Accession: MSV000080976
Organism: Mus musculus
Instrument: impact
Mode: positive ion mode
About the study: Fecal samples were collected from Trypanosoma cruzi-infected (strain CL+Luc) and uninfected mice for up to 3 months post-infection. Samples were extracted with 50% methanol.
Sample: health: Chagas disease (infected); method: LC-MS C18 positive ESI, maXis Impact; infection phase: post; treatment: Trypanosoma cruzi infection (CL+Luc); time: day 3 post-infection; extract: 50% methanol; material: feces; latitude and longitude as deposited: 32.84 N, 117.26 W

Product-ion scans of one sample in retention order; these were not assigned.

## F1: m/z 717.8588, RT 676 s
m/e = 117.098; 175.139; 373.241; 375.240; 380.250; 389.254; 402.265; 409.272; 431.282; 433.281; 438.291; 447.297; 460.307; 460.806; 467.313; 489.325; 489.826; 491.322; 496.335; 505.339; 518.346; 547.370; 549.362; 563.378; 607.406; 621.422; 665.446; 679.463
rel_int = 855; 786; 665; 526; 649; 627; 702; 882; 925; 672; 812; 805; 955; 465; 999; 937; 502; 657; 659; 795; 635; 598; 570; 705; 535; 655; 618; 728

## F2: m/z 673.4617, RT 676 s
m/e = 87.051; 89.068; 99.087; 115.082; 117.098; 157.128; 175.137; 233.182; 389.256; 402.263; 409.272; 438.295; 447.294; 460.305; 475.316; 482.320; 505.333; 511.337; 548.363; 563.375; 621.419; 652.941; 655.402; 669.933; 670.437; 670.945; 671.202; 671.448
rel_int = 598; 260; 550; 509; 999; 482; 623; 317; 316; 254; 253; 307; 602; 297; 253; 255; 389; 291; 341; 668; 568; 297; 262; 383; 539; 616; 287; 346

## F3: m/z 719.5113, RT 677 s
m/e = 99.088; 117.097; 157.127; 175.138; 375.237; 380.251; 389.253; 402.263; 409.271; 431.281; 433.281; 438.291; 447.295; 460.304; 467.312; 489.326; 491.322; 496.333; 505.335; 518.347; 525.354; 547.365; 549.362; 563.378; 607.404; 621.420; 665.445; 679.462
rel_int = 498; 999; 494; 678; 506; 502; 570; 644; 699; 748; 706; 697; 815; 837; 679; 716; 657; 569; 771; 548; 468; 523; 605; 699; 609; 697; 694; 827

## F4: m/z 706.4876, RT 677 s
m/e = 117.097; 175.138; 186.129; 313.203; 351.227; 371.243; 380.250; 389.254; 409.270; 409.772; 438.291; 438.793; 447.296; 467.311; 467.812; 496.334; 496.834; 505.337; 525.355; 525.859; 554.376; 563.380; 621.421; 679.461; 686.806; 687.140; 687.476; 706.487
rel_int = 59; 38; 37; 34; 31; 32; 55; 63; 86; 36; 86; 46; 85; 84; 36; 72; 35; 73; 55; 28; 36; 61; 69; 75; 65; 67; 31; 999

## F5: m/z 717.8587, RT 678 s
m/e = 117.097; 175.138; 373.241; 375.239; 380.249; 389.253; 402.262; 409.269; 431.283; 433.279; 438.292; 447.296; 460.305; 460.806; 467.312; 489.323; 491.323; 496.333; 505.337; 518.346; 525.355; 547.367; 549.362; 563.378; 607.405; 621.420; 665.447; 679.465
rel_int = 799; 618; 469; 581; 647; 659; 795; 721; 975; 701; 963; 882; 999; 521; 883; 805; 629; 725; 770; 631; 530; 534; 522; 789; 660; 770; 724; 713

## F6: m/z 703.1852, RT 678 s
m/e = 117.097; 175.138; 186.130; 313.202; 351.229; 371.244; 380.250; 389.255; 409.270; 409.770; 438.292; 438.793; 447.295; 467.312; 467.815; 496.333; 496.835; 505.336; 525.354; 554.376; 563.378; 583.396; 621.422; 622.426; 679.463; 680.464; 700.217; 701.481
rel_int = 433; 352; 268; 225; 277; 260; 466; 496; 640; 313; 689; 275; 714; 739; 465; 532; 291; 607; 481; 341; 470; 215; 586; 228; 621; 236; 210; 999

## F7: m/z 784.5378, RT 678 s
m/e = 99.087; 117.097; 157.128; 175.138; 381.240; 389.252; 409.270; 410.261; 438.288; 439.283; 447.298; 467.309; 468.303; 489.322; 496.330; 496.835; 497.326; 505.335; 525.356; 526.341; 555.363; 563.376; 584.385; 621.420; 679.467; 735.837; 737.501; 784.537
rel_int = 45; 51; 38; 43; 26; 35; 33; 28; 41; 34; 35; 30; 38; 26; 31; 26; 43; 29; 27; 28; 41; 35; 30; 32; 34; 27; 28; 999

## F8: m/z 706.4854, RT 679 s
m/e = 117.097; 175.138; 186.129; 233.179; 351.228; 380.249; 389.253; 409.269; 409.771; 438.289; 438.791; 447.294; 467.311; 467.812; 496.334; 496.833; 505.335; 525.352; 525.855; 554.372; 563.377; 583.392; 621.419; 679.460; 680.464; 686.804; 687.140; 706.485
rel_int = 50; 40; 32; 26; 31; 59; 62; 74; 31; 88; 43; 82; 88; 45; 69; 38; 70; 57; 31; 36; 66; 26; 68; 79; 30; 28; 31; 999

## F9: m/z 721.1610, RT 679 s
m/e = 117.097; 175.137; 375.238; 380.248; 389.253; 402.260; 409.268; 431.281; 433.278; 438.289; 447.294; 460.302; 467.311; 489.322; 489.826; 491.318; 496.331; 505.336; 518.346; 525.352; 547.365; 549.361; 563.378; 607.403; 621.418; 665.441; 679.460; 721.161
rel_int = 38; 30; 25; 25; 37; 32; 34; 43; 38; 45; 45; 52; 37; 38; 23; 30; 36; 35; 33; 32; 28; 27; 27; 31; 36; 29; 34; 999

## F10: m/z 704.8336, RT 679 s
m/e = 117.097; 157.108; 175.138; 186.129; 233.179; 313.202; 380.248; 389.253; 409.269; 409.773; 438.290; 438.792; 447.294; 467.310; 467.813; 496.331; 496.833; 505.336; 525.353; 525.854; 554.373; 563.377; 621.418; 679.459; 680.462; 701.480; 701.813; 702.148
rel_int = 595; 302; 457; 365; 351; 301; 558; 667; 807; 325; 870; 422; 999; 879; 419; 689; 363; 958; 598; 316; 469; 804; 794; 907; 325; 490; 691; 425

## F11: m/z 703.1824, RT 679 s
m/e = 117.097; 175.138; 186.129; 233.179; 313.202; 351.227; 371.242; 380.247; 389.253; 409.269; 409.770; 438.289; 438.791; 447.295; 467.311; 467.813; 496.332; 496.832; 505.335; 525.352; 525.854; 554.373; 563.376; 621.418; 679.461; 680.463; 700.217; 701.481
rel_int = 536; 502; 323; 348; 337; 376; 344; 661; 730; 915; 350; 999; 441; 928; 947; 436; 870; 419; 812; 579; 356; 446; 729; 763; 949; 318; 343; 598

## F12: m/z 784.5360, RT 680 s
m/e = 99.087; 117.097; 157.127; 175.137; 380.247; 381.239; 389.251; 391.233; 409.268; 410.262; 438.290; 439.281; 447.293; 467.310; 468.300; 496.332; 497.322; 497.820; 505.334; 526.343; 555.364; 563.374; 584.389; 621.418; 679.460; 737.503; 739.484; 784.534
rel_int = 38; 47; 31; 31; 26; 26; 31; 26; 33; 33; 38; 34; 41; 32; 39; 35; 46; 26; 37; 41; 33; 32; 26; 29; 26; 37; 27; 999
